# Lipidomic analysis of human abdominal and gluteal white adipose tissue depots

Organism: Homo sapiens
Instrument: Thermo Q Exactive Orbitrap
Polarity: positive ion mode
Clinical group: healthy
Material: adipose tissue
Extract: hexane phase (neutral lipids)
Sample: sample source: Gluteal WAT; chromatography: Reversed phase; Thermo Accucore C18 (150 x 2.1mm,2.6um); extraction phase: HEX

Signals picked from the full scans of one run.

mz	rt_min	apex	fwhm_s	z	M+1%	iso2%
687.416	7.07	4.2e5	8	-	-	-
340.358	7.07	1.8e5	101	-	-	-
969.739	7.07	1.5e5	16	-	-	-
612.165	7.07	1.5e5	27	1	46	-
964.783	7.07	9.9e4	19	-	-	-
746.564	7.07	7.2e4	48	-	-	-
282.280	7.07	6.7e4	32	-	-	-
644.495	7.07	6.7e4	19	-	-	-
568.459	7.16	6.0e5	11	1	39	-
420.406	7.16	3.2e5	45	1	35	-
317.886	7.16	1.3e5	410	-	-	-
557.414	7.16	9.0e4	133	-	-	-
528.427	7.16	7.6e4	101	-	-	-
906.846	7.16	7.6e4	24	-	-	-
403.379	7.20	1.3e5	45	-	-	-
906.776	7.20	7.7e4	27	-	-	-
725.613	7.20	7.2e4	29	-	-	-
396.908	7.20	6.6e4	40	-	-	-
510.357	7.24	3.0e5	24	1	37	-
910.715	7.24	1.3e5	13	-	-	-
536.433	7.24	1.2e5	32	-	-	-
674.413	7.24	8.4e4	263	-	-	-
426.843	7.24	8.1e4	271	-	-	-
859.608	7.29	2.3e5	21	-	-	-
469.358	7.29	1.1e5	11	-	-	-
492.885	7.29	1.0e5	450	-	-	-
532.385	7.29	7.2e4	11	-	-	-
537.314	7.33	1.6e6	11	1	38	-
582.372	7.33	1.3e6	8	1	35	-
915.670	7.33	1.1e6	19	1	66	22
559.296	7.33	6.6e5	8	-	-	-
554.341	7.33	6.5e5	8	-	-	-
289.180	7.33	1.9e5	40	-	-	-
931.644	7.33	1.1e5	11	-	-	-
308.280	7.33	8.5e4	213	-	-	-
299.222	7.33	8.4e4	287	-	-	-
598.446	7.33	7.9e4	114	-	-	-
544.423	7.33	7.7e4	16	-	-	-
751.628	7.33	7.1e4	11	-	-	-
366.374	7.38	3.9e5	11	-	-	-
376.379	7.38	2.0e5	16	-	-	-
359.353	7.38	1.7e5	29	-	-	-
385.874	7.38	9.9e4	356	-	-	-
381.334	7.38	6.8e4	16	-	-	-
915.707	7.47	3.9e5	8	-	-	-
414.431	7.47	3.2e5	27	1	26	-
307.857	7.47	1.0e5	415	-	-	-
754.655	7.47	8.1e4	242	-	-	-
476.359	7.47	6.7e4	48	-	-	-
448.392	7.51	8.1e5	11	-	-	-
431.353	7.51	3.8e5	13	-	-	-
325.201	7.51	6.5e4	27	-	-	-
478.845	7.51	6.2e4	29	-	-	-
580.418	7.51	6.1e4	19	-	-	-
427.379	7.55	4.3e5	13	-	-	-
444.406	7.55	2.4e5	16	-	-	-
472.438	7.55	2.1e5	16	-	-	-
556.365	7.55	1.5e5	21	-	-	-
561.320	7.55	8.3e4	13	-	-	-
281.212	7.55	7.3e4	173	-	-	-
267.232	7.55	6.9e4	234	-	-	-
722.595	7.55	6.2e4	24	-	-	-
649.403	7.60	5.3e5	8	-	-	-
425.364	7.60	4.9e5	32	1	26	-
376.307	7.60	2.1e5	575	-	-	-
492.443	7.60	1.1e5	27	-	-	-
686.498	7.60	8.2e4	88	-	-	-
337.236	7.60	6.4e4	37	-	-	-
915.670	7.64	6.7e5	11	-	-	-
307.191	7.64	6.0e5	13	-	-	-
447.322	7.64	1.7e5	19	-	-	-
520.437	7.64	1.5e5	56	-	-	-
492.368	7.64	1.0e5	74	-	-	-
377.327	7.64	8.4e4	247	-	-	-
660.487	7.64	7.5e4	27	-	-	-
554.419	7.64	7.2e4	35	-	-	-
269.175	7.64	7.0e4	66	-	-	-
369.264	7.64	6.5e4	27	-	-	-
506.422	7.69	1.5e6	35	1	33	6
470.421	7.69	1.8e5	37	-	-	-
255.196	7.69	7.7e4	173	-	-	-
341.233	7.69	7.3e4	199	-	-	-
402.358	7.69	7.1e4	29	-	-	-
779.660	7.69	6.4e4	104	-	-	-
443.833	7.69	6.0e4	16	-	-	-
372.167	7.69	5.9e4	45	-	-	-
463.320	7.73	7.8e4	19	-	-	-
656.583	7.73	7.1e4	32	-	-	-
499.320	7.78	6.9e5	29	1	36	-
792.710	7.78	8.0e4	279	-	-	-
545.383	7.82	7.1e4	16	-	-	-
754.620	7.82	5.4e4	21	-	-	-
433.366	7.86	3.6e5	11	-	-	-
352.358	7.86	1.4e5	24	-	-	-
747.536	7.86	7.0e4	82	-	-	-
540.427	7.91	4.4e5	27	1	36	-
322.187	7.91	7.1e4	58	-	-	-
490.403	7.95	3.8e5	13	1	34	-
513.390	7.95	7.0e4	37	-	-	-
429.261	7.95	6.8e4	32	-	-	-
